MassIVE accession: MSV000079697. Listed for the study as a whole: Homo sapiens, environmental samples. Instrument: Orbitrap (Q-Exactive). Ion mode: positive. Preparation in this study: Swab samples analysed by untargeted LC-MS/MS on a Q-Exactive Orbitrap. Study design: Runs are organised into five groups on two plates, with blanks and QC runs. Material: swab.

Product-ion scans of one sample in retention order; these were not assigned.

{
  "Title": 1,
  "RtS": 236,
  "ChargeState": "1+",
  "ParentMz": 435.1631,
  "m_z": [81.071, 85.066, 93.070, 95.051, 95.086, 97.065, 99.045, 105.070, 107.086, 109.066, 109.102, 119.087, 121.065, 121.103, 123.081, 125.096, 127.077, 135.081, 137.096, 149.059, 149.096, 153.093, 165.091, 167.070, 177.057, 181.050, 181.086, 191.070, 209.080, 227.131, 235.136, 293.137, 377.162, 377.233, 417.270, 435.164],
  "abundance": [27, 24, 42, 27, 39, 22, 46, 26, 47, 32, 25, 23, 23, 26, 33, 54, 28, 29, 22, 36, 35, 32, 26, 65, 28, 33, 30, 33, 44, 28, 24, 40, 28, 23, 36, 999]
}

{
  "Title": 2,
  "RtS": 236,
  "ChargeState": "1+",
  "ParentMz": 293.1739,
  "m_z": [81.071, 93.070, 95.051, 95.086, 99.044, 99.081, 105.070, 107.086, 109.065, 109.101, 111.081, 119.086, 121.101, 123.081, 125.060, 125.096, 127.112, 131.086, 133.101, 135.081, 135.119, 137.096, 140.038, 145.101, 147.119, 149.096, 151.112, 153.093, 155.107, 159.119, 175.112, 235.133, 275.168, 275.205, 276.237, 293.177],
  "abundance": [294, 246, 135, 305, 337, 277, 187, 318, 205, 241, 152, 217, 202, 277, 168, 160, 195, 166, 239, 183, 129, 162, 244, 169, 247, 265, 145, 125, 178, 157, 141, 126, 196, 244, 181, 999]
}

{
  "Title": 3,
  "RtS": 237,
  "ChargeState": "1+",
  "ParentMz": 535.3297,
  "m_z": [81.070, 89.060, 93.070, 95.050, 95.086, 97.102, 99.045, 107.086, 109.065, 109.102, 119.086, 121.101, 125.096, 133.101, 135.081, 137.060, 149.096, 151.075, 153.091, 165.090, 167.070, 189.114, 191.105, 227.128, 249.148, 251.125, 309.167, 335.187, 373.185, 379.210, 387.202, 419.242, 477.287, 517.320, 519.340, 535.329],
  "abundance": [26, 25, 26, 23, 24, 23, 32, 39, 34, 23, 25, 22, 64, 25, 21, 50, 25, 23, 24, 22, 27, 23, 21, 61, 26, 38, 67, 27, 28, 30, 32, 55, 29, 44, 25, 999]
}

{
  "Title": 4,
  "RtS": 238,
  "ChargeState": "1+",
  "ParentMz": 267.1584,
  "m_z": [81.071, 85.065, 93.070, 95.051, 95.086, 97.065, 99.045, 99.081, 105.070, 107.086, 109.029, 109.065, 109.102, 111.044, 111.081, 119.086, 121.102, 123.081, 125.096, 127.076, 133.101, 135.082, 137.096, 139.112, 145.101, 149.096, 151.112, 163.112, 167.106, 189.130, 191.107, 209.117, 231.138, 249.149, 249.185, 267.157],
  "abundance": [160, 128, 176, 85, 150, 119, 215, 150, 87, 185, 117, 129, 92, 159, 116, 90, 140, 136, 113, 82, 109, 86, 78, 95, 104, 109, 92, 104, 81, 79, 119, 233, 162, 200, 96, 999]
}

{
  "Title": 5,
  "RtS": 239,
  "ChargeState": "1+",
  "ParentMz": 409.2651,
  "m_z": [81.071, 83.050, 85.065, 93.070, 95.050, 95.086, 97.066, 99.044, 101.061, 107.086, 109.065, 109.101, 111.081, 119.086, 121.065, 121.102, 123.081, 125.096, 127.076, 127.113, 133.101, 135.080, 137.096, 139.075, 149.096, 151.112, 153.093, 155.107, 161.096, 163.112, 165.093, 167.107, 183.104, 205.122, 293.178, 409.264],
  "abundance": [253, 271, 279, 294, 312, 244, 228, 524, 360, 422, 356, 250, 223, 278, 160, 233, 431, 489, 194, 175, 210, 223, 157, 187, 311, 221, 256, 199, 202, 259, 160, 169, 171, 222, 166, 999]
}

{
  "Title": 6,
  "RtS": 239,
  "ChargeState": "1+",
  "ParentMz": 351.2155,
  "m_z": [81.071, 85.065, 93.070, 95.051, 95.086, 97.065, 99.045, 99.081, 105.070, 107.086, 109.065, 109.102, 111.081, 119.086, 121.102, 123.081, 125.098, 127.112, 133.101, 135.081, 137.096, 141.091, 145.103, 147.117, 149.096, 151.114, 153.091, 159.119, 163.114, 165.091, 167.107, 183.104, 209.117, 315.200, 333.211, 351.214],
  "abundance": [59, 43, 56, 41, 90, 36, 73, 30, 34, 70, 59, 47, 39, 44, 47, 62, 51, 26, 44, 42, 31, 26, 38, 33, 45, 35, 35, 31, 39, 32, 45, 35, 30, 28, 48, 999]
}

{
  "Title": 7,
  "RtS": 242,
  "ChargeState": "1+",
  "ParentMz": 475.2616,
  "m_z": [81.070, 83.050, 85.065, 93.070, 95.050, 95.086, 97.065, 97.102, 99.045, 107.086, 109.065, 109.103, 111.081, 119.086, 121.101, 123.081, 125.096, 127.076, 133.103, 135.081, 143.107, 149.098, 153.093, 161.096, 163.114, 167.109, 175.114, 217.146, 233.076, 279.138, 299.154, 335.189, 417.225, 441.250, 457.254, 475.268],
  "abundance": [68, 68, 54, 86, 64, 88, 48, 59, 119, 117, 87, 65, 50, 70, 74, 83, 148, 51, 72, 71, 54, 67, 50, 69, 52, 46, 46, 72, 61, 70, 66, 62, 88, 77, 101, 999]
}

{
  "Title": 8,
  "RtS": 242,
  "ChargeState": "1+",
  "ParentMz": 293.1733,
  "m_z": [81.070, 91.055, 93.070, 95.050, 95.086, 99.045, 99.082, 105.070, 107.086, 109.065, 109.102, 111.082, 117.072, 119.086, 121.101, 123.044, 123.081, 125.096, 127.112, 131.086, 133.101, 135.081, 135.117, 137.098, 147.117, 149.096, 151.112, 155.107, 159.117, 163.112, 209.121, 233.133, 275.168, 275.205, 277.185, 293.178],
  "abundance": [322, 362, 426, 247, 419, 429, 334, 411, 425, 324, 291, 251, 271, 273, 303, 195, 382, 275, 354, 249, 315, 258, 201, 208, 319, 369, 250, 225, 223, 199, 190, 524, 284, 255, 214, 999]
}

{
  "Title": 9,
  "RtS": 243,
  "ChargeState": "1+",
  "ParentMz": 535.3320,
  "m_z": [81.070, 83.050, 83.086, 93.070, 95.050, 95.086, 97.101, 99.044, 107.086, 109.065, 109.101, 111.081, 119.086, 123.081, 125.096, 133.101, 137.060, 143.107, 149.096, 153.091, 165.090, 167.070, 175.113, 213.111, 227.127, 251.125, 309.168, 335.182, 379.208, 393.228, 401.218, 419.244, 477.285, 517.322, 519.333, 535.329],
  "abundance": [31, 29, 27, 33, 36, 35, 25, 33, 53, 33, 24, 40, 25, 38, 61, 28, 59, 24, 35, 26, 24, 24, 23, 30, 36, 32, 43, 60, 41, 40, 45, 51, 46, 38, 24, 999]
}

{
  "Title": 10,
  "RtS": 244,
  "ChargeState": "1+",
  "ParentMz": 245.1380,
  "m_z": [79.055, 81.071, 83.051, 83.086, 93.070, 95.086, 97.065, 97.102, 98.106, 107.086, 109.103, 111.082, 115.076, 119.087, 121.103, 124.087, 125.096, 126.100, 135.080, 143.107, 153.091, 171.102, 183.177, 189.112, 190.115, 226.184, 227.127],
  "abundance": [100, 111, 41, 245, 97, 62, 98, 755, 71, 213, 69, 57, 234, 48, 52, 373, 999, 78, 102, 72, 110, 185, 92, 808, 102, 52, 169]
}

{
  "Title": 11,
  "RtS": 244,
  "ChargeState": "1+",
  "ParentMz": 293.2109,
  "m_z": [81.071, 91.055, 93.070, 95.050, 95.086, 99.045, 99.081, 105.070, 107.086, 109.065, 109.102, 111.082, 119.086, 121.065, 121.103, 123.081, 125.060, 125.096, 127.076, 127.112, 131.086, 133.101, 135.081, 135.117, 137.096, 145.103, 147.117, 149.098, 151.112, 153.093, 163.112, 165.128, 209.117, 275.205, 277.184, 277.220],
  "abundance": [356, 234, 420, 468, 516, 388, 331, 332, 418, 342, 307, 224, 358, 208, 367, 371, 298, 297, 199, 353, 204, 330, 217, 244, 259, 237, 297, 467, 378, 202, 365, 203, 999, 315, 313, 295]
}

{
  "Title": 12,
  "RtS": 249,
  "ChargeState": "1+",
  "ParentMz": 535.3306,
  "m_z": [81.071, 83.050, 83.086, 93.071, 95.050, 95.086, 97.102, 99.044, 107.086, 109.065, 109.101, 111.081, 119.086, 121.101, 123.081, 125.096, 133.101, 137.060, 137.096, 143.106, 149.096, 153.091, 165.091, 184.073, 191.106, 227.126, 251.126, 309.168, 333.203, 335.182, 379.211, 393.228, 419.243, 477.284, 517.320, 535.328],
  "abundance": [35, 28, 31, 34, 34, 36, 30, 35, 56, 37, 31, 35, 34, 29, 40, 83, 29, 53, 33, 32, 47, 34, 33, 33, 28, 40, 38, 48, 43, 84, 47, 51, 75, 70, 44, 999]
}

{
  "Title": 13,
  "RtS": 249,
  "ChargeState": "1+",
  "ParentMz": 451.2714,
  "m_z": [81.071, 83.050, 93.070, 95.050, 95.086, 97.065, 97.102, 99.045, 105.070, 107.086, 109.065, 109.102, 111.081, 119.086, 121.102, 123.043, 123.081, 125.060, 125.096, 133.101, 135.080, 137.060, 137.096, 149.096, 153.091, 161.096, 163.112, 165.091, 183.102, 191.105, 193.121, 227.127, 249.146, 351.214, 433.262, 451.271],
  "abundance": [89, 64, 112, 71, 126, 72, 69, 143, 66, 120, 98, 90, 71, 65, 70, 77, 126, 58, 158, 58, 71, 100, 56, 82, 90, 61, 70, 122, 84, 63, 112, 157, 93, 140, 97, 999]
}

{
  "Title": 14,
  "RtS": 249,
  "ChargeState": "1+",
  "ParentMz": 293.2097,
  "m_z": [81.071, 93.070, 95.050, 95.086, 99.045, 99.081, 105.070, 107.086, 109.065, 109.102, 111.081, 119.086, 121.101, 123.081, 125.096, 127.075, 127.112, 131.086, 133.101, 135.081, 135.117, 137.096, 145.101, 147.117, 149.096, 151.112, 155.107, 159.119, 163.112, 165.127, 177.130, 183.103, 189.127, 275.205, 277.184, 277.221],
  "abundance": [629, 800, 713, 805, 549, 510, 428, 813, 428, 604, 448, 547, 486, 637, 533, 293, 665, 347, 463, 347, 367, 338, 341, 465, 554, 999, 486, 306, 328, 346, 317, 300, 315, 538, 433, 421]
}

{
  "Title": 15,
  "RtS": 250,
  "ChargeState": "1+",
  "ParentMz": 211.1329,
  "m_z": [79.055, 81.034, 81.071, 83.050, 83.086, 85.065, 91.055, 93.070, 95.050, 95.086, 97.065, 97.102, 99.045, 105.034, 105.070, 107.086, 109.065, 109.102, 111.044, 111.081, 119.086, 121.103, 123.081, 133.101, 135.082, 135.119, 147.117, 149.060, 150.063, 153.091, 157.101, 175.112, 175.148, 193.122, 194.126, 211.136],
  "abundance": [245, 685, 432, 383, 569, 340, 253, 416, 471, 508, 157, 177, 563, 567, 308, 372, 221, 262, 798, 268, 328, 247, 162, 517, 183, 273, 332, 999, 181, 356, 239, 336, 223, 870, 157, 845]
}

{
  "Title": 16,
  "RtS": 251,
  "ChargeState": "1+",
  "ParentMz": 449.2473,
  "m_z": [81.071, 83.050, 93.070, 95.050, 95.087, 97.066, 99.045, 107.086, 109.065, 109.102, 121.103, 123.044, 123.081, 125.098, 133.102, 135.081, 137.060, 137.096, 145.102, 149.096, 161.096, 165.093, 183.102, 189.115, 191.108, 193.121, 227.127, 233.119, 245.143, 249.147, 333.095, 333.210, 349.206, 351.221, 391.215, 415.236],
  "abundance": [549, 417, 523, 489, 546, 393, 733, 554, 515, 552, 347, 392, 505, 888, 351, 501, 645, 383, 355, 348, 358, 567, 400, 429, 631, 999, 660, 353, 438, 410, 653, 346, 329, 690, 344, 413]
}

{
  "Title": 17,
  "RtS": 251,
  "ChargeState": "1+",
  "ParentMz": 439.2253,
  "m_z": [81.071, 83.050, 83.086, 93.070, 95.050, 95.086, 97.066, 97.102, 99.045, 105.070, 107.086, 109.065, 109.102, 111.082, 119.087, 121.067, 121.101, 123.081, 125.096, 127.076, 131.087, 133.101, 135.081, 135.117, 145.101, 149.096, 151.114, 153.093, 159.117, 161.096, 163.112, 195.101, 209.116, 211.095, 213.115, 227.127],
  "abundance": [607, 340, 447, 593, 681, 999, 322, 325, 663, 362, 823, 737, 597, 480, 354, 319, 474, 528, 675, 321, 340, 361, 359, 365, 411, 630, 382, 310, 326, 316, 516, 323, 343, 360, 481, 615]
}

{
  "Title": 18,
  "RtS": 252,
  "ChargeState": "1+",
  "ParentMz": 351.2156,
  "m_z": [79.055, 81.071, 83.051, 85.066, 88.076, 93.070, 95.050, 95.086, 97.065, 99.045, 99.081, 105.070, 107.086, 109.065, 109.101, 111.081, 119.086, 121.101, 123.081, 125.061, 125.096, 133.103, 135.081, 137.098, 144.102, 145.103, 147.117, 149.096, 151.112, 153.091, 163.112, 165.091, 167.107, 183.102, 333.211, 351.215],
  "abundance": [45, 107, 44, 72, 43, 132, 65, 119, 59, 113, 50, 74, 119, 78, 72, 57, 62, 59, 94, 47, 84, 57, 59, 45, 82, 55, 52, 71, 45, 56, 63, 72, 57, 61, 86, 999]
}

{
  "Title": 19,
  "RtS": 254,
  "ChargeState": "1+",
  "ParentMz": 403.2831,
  "m_z": [81.071, 95.086, 125.096, 159.044, 202.217, 203.220, 226.216, 227.220, 240.232, 270.243, 271.246],
  "abundance": [41, 44, 56, 70, 828, 122, 999, 173, 54, 819, 166]
}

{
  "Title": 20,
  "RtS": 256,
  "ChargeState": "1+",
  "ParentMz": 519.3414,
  "m_z": [81.071, 83.050, 83.087, 93.070, 95.050, 95.086, 97.065, 99.045, 105.070, 107.086, 109.065, 109.102, 111.081, 119.087, 121.066, 121.102, 123.044, 123.081, 125.096, 127.077, 133.101, 137.060, 143.109, 145.101, 149.096, 151.112, 161.098, 163.112, 165.091, 184.073, 189.115, 227.127, 335.184, 363.214, 501.330, 519.337],
  "abundance": [50, 33, 31, 49, 48, 55, 33, 69, 33, 77, 46, 43, 49, 35, 27, 39, 28, 43, 85, 27, 34, 30, 28, 30, 45, 28, 28, 31, 30, 50, 32, 41, 33, 34, 34, 999]
}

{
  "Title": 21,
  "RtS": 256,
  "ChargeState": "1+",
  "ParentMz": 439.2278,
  "m_z": [81.070, 83.051, 83.087, 85.066, 93.070, 95.050, 95.086, 97.065, 99.045, 99.082, 105.071, 107.086, 109.065, 109.102, 111.081, 119.087, 121.101, 123.081, 125.096, 133.103, 135.081, 135.119, 137.098, 149.096, 153.093, 155.109, 163.112, 165.091, 189.115, 195.103, 211.097, 227.127, 251.130, 267.125, 318.279, 439.228],
  "abundance": [61, 36, 37, 38, 65, 58, 118, 46, 79, 34, 41, 90, 61, 60, 45, 58, 59, 54, 99, 57, 46, 40, 34, 54, 40, 38, 45, 44, 37, 67, 105, 67, 75, 66, 90, 999]
}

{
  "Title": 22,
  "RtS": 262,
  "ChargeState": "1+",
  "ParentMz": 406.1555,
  "m_z": [191.070, 211.023, 226.047, 227.050, 241.071, 242.074, 243.076, 244.058, 374.094, 375.097, 376.100, 390.121, 391.123],
  "abundance": [47, 66, 141, 43, 999, 336, 65, 42, 47, 399, 187, 91, 45]
}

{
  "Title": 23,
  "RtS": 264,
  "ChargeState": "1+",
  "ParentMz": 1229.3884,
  "m_z": [395.074, 396.077, 410.097, 425.121, 426.124],
  "abundance": [277, 51, 116, 999, 212]
}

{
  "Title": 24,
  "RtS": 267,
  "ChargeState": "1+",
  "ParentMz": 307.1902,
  "m_z": [81.070, 85.066, 93.070, 95.051, 95.086, 97.065, 99.045, 99.081, 105.070, 107.086, 109.066, 109.102, 111.082, 119.086, 121.101, 123.081, 125.060, 125.096, 133.103, 135.081, 137.060, 145.101, 149.098, 151.112, 153.091, 163.075, 163.114, 165.091, 191.109, 193.125, 205.122, 273.189, 289.180, 290.186, 291.200, 307.194],
  "abundance": [323, 264, 371, 222, 428, 226, 502, 303, 252, 501, 372, 436, 194, 241, 321, 368, 197, 267, 261, 345, 202, 233, 251, 251, 259, 311, 238, 241, 226, 244, 703, 271, 909, 242, 488, 999]
}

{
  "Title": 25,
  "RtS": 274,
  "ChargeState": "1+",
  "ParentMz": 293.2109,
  "m_z": [79.055, 81.070, 83.050, 83.086, 93.070, 95.050, 95.086, 99.045, 99.081, 105.070, 107.050, 107.086, 109.065, 109.102, 119.086, 121.101, 123.081, 125.096, 131.087, 133.101, 135.081, 135.117, 137.096, 145.101, 147.117, 149.096, 149.132, 151.112, 159.117, 163.112, 173.135, 177.127, 177.164, 275.200, 276.204, 277.221],
  "abundance": [325, 573, 259, 284, 545, 471, 603, 333, 369, 311, 288, 842, 314, 450, 396, 583, 390, 689, 230, 426, 254, 308, 385, 270, 431, 566, 286, 543, 301, 331, 237, 315, 380, 999, 295, 337]
}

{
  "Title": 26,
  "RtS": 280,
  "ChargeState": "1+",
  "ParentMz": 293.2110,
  "m_z": [79.056, 81.071, 83.086, 93.070, 95.050, 95.086, 99.045, 99.081, 105.070, 107.051, 107.086, 109.102, 111.081, 119.086, 121.102, 123.081, 125.096, 133.103, 135.081, 135.117, 137.096, 145.103, 147.119, 149.096, 151.112, 156.141, 159.117, 161.096, 163.112, 165.091, 167.107, 177.127, 195.102, 275.200, 277.185, 277.221],
  "abundance": [396, 904, 474, 833, 599, 977, 451, 744, 481, 461, 930, 641, 434, 512, 643, 505, 651, 717, 382, 518, 534, 397, 450, 527, 999, 377, 505, 437, 825, 418, 390, 440, 450, 852, 453, 616]
}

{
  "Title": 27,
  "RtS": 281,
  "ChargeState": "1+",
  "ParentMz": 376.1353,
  "m_z": [299.082, 327.076, 344.084, 345.087, 346.089, 360.110, 361.113, 376.136],
  "abundance": [44, 67, 124, 999, 287, 281, 81, 363]
}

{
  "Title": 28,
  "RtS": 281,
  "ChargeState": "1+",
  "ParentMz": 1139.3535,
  "m_z": [365.063, 366.067, 380.087, 395.110, 396.114],
  "abundance": [242, 41, 138, 999, 194]
}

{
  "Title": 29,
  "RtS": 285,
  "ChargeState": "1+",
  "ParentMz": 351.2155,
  "m_z": [81.071, 85.065, 91.056, 93.070, 95.050, 95.086, 99.044, 99.081, 105.071, 107.086, 109.065, 109.101, 111.081, 119.086, 121.065, 121.101, 123.081, 125.096, 133.101, 135.080, 135.117, 137.098, 142.939, 145.101, 147.117, 149.096, 151.112, 153.091, 159.119, 163.112, 165.091, 167.109, 179.109, 311.128, 333.215, 351.214],
  "abundance": [165, 79, 62, 178, 87, 200, 147, 94, 87, 170, 89, 108, 103, 101, 73, 122, 110, 146, 134, 123, 84, 76, 182, 76, 83, 94, 91, 74, 67, 85, 71, 75, 67, 113, 124, 999]
}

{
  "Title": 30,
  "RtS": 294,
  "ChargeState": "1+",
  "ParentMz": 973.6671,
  "m_z": [268.236, 268.263, 269.267, 371.327],
  "abundance": [50, 999, 169, 113]
}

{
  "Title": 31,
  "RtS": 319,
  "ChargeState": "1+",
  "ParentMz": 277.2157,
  "m_z": [79.055, 81.035, 81.070, 83.050, 83.087, 91.056, 93.070, 95.050, 95.086, 97.102, 99.081, 105.070, 107.086, 109.065, 109.102, 119.086, 121.101, 123.117, 125.096, 131.086, 133.101, 135.117, 137.134, 145.101, 147.119, 149.023, 149.098, 149.135, 151.112, 159.117, 161.132, 173.135, 179.107, 179.143, 235.173, 259.206],
  "abundance": [399, 216, 999, 133, 177, 265, 801, 316, 871, 134, 272, 344, 596, 156, 454, 289, 523, 230, 149, 162, 339, 519, 137, 143, 240, 312, 143, 299, 428, 118, 257, 122, 163, 338, 402, 128]
}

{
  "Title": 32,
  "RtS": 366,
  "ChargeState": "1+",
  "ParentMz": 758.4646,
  "m_z": [89.060, 633.455, 634.458, 635.461, 677.481, 678.484],
  "abundance": [47, 999, 427, 57, 155, 136]
}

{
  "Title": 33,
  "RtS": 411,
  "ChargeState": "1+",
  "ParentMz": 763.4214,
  "m_z": [87.045, 89.061, 95.087, 101.072, 103.077, 115.077, 117.093, 133.087, 175.134, 522.220, 529.406, 530.417, 573.446, 643.478, 644.490, 763.424],
  "abundance": [30, 46, 7, 12, 8, 18, 54, 17, 18, 10, 80, 12, 53, 114, 53, 999]
}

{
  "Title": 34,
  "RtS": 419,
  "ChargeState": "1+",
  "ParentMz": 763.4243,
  "m_z": [85.078, 87.045, 89.061, 101.072, 111.147, 117.093, 148.126, 152.151, 175.135, 346.191, 455.091, 508.697, 557.441, 584.407, 607.591, 643.474, 644.490, 763.423],
  "abundance": [10, 17, 59, 38, 11, 57, 11, 10, 17, 13, 12, 13, 28, 12, 14, 121, 24, 999]
}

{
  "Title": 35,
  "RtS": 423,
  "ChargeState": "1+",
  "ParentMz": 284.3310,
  "m_z": [80.949, 83.062, 89.061, 95.062, 97.077, 103.077, 107.061, 107.968, 109.078, 110.072, 111.093, 112.088, 116.973, 121.077, 124.089, 133.086, 134.073, 135.068, 136.088, 137.084, 149.084, 151.099, 152.937, 175.100, 176.095, 177.115, 202.111, 216.127, 233.903, 238.883, 240.232, 243.139, 253.087, 261.044, 261.900, 284.331],
  "abundance": [32, 8, 11, 7, 7, 10, 7, 5, 7, 22, 7, 6, 27, 7, 7, 6, 8, 7, 24, 8, 9, 7, 6, 11, 9, 8, 10, 6, 38, 24, 98, 25, 9, 6, 52, 999]
}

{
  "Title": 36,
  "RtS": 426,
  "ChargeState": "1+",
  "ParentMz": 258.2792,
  "m_z": [81.046, 90.978, 98.073, 104.009, 109.078, 110.072, 111.080, 111.093, 112.089, 122.073, 124.088, 125.083, 134.073, 136.089, 137.084, 148.089, 149.085, 150.104, 151.100, 161.084, 163.099, 173.084, 174.105, 175.101, 176.095, 177.103, 177.115, 178.111, 190.111, 202.111, 216.128, 217.120, 218.144, 219.137, 240.269, 243.139],
  "abundance": [209, 193, 185, 186, 424, 984, 192, 233, 479, 336, 205, 223, 466, 662, 205, 245, 631, 190, 674, 362, 220, 230, 213, 669, 465, 194, 347, 187, 378, 340, 608, 786, 230, 228, 999, 191]
}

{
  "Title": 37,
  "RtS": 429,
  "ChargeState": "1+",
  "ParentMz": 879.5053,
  "m_z": [87.046, 95.087, 101.072, 115.077, 116.843, 117.092, 148.153, 277.775, 313.681, 421.005, 579.550, 759.559, 760.577, 879.507],
  "abundance": [18, 13, 13, 13, 11, 21, 11, 12, 11, 14, 16, 120, 56, 999]
}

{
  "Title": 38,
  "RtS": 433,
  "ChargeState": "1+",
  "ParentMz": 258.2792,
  "m_z": [85.102, 87.978, 95.062, 104.010, 108.057, 109.077, 110.072, 111.081, 112.088, 122.073, 124.089, 134.073, 135.067, 136.088, 137.083, 138.104, 148.089, 149.084, 150.104, 151.100, 161.084, 163.099, 175.101, 176.095, 176.120, 177.116, 190.111, 200.095, 201.116, 216.128, 217.120, 218.143, 240.273, 241.123, 242.143, 258.279],
  "abundance": [13, 18, 9, 23, 9, 15, 34, 7, 23, 10, 19, 22, 7, 22, 14, 7, 22, 24, 9, 29, 9, 17, 23, 16, 8, 17, 10, 7, 10, 22, 35, 10, 50, 6, 8, 999]
}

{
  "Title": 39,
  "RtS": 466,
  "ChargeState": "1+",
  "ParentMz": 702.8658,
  "m_z": [90.977, 158.964, 226.951, 227.955, 294.939, 362.926, 430.914],
  "abundance": [401, 464, 999, 41, 75, 199, 50]
}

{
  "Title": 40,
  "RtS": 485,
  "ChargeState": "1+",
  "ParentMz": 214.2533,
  "m_z": [81.071, 84.960, 95.087, 96.888, 102.972, 113.964, 131.931, 149.169, 149.942, 151.077, 151.939, 157.028, 158.930, 172.979, 176.941, 181.088, 192.951, 194.952, 203.196, 204.937, 214.253],
  "abundance": [22, 127, 31, 16, 18, 19, 24, 18, 72, 27, 18, 102, 101, 16, 131, 20, 43, 23, 19, 97, 999]
}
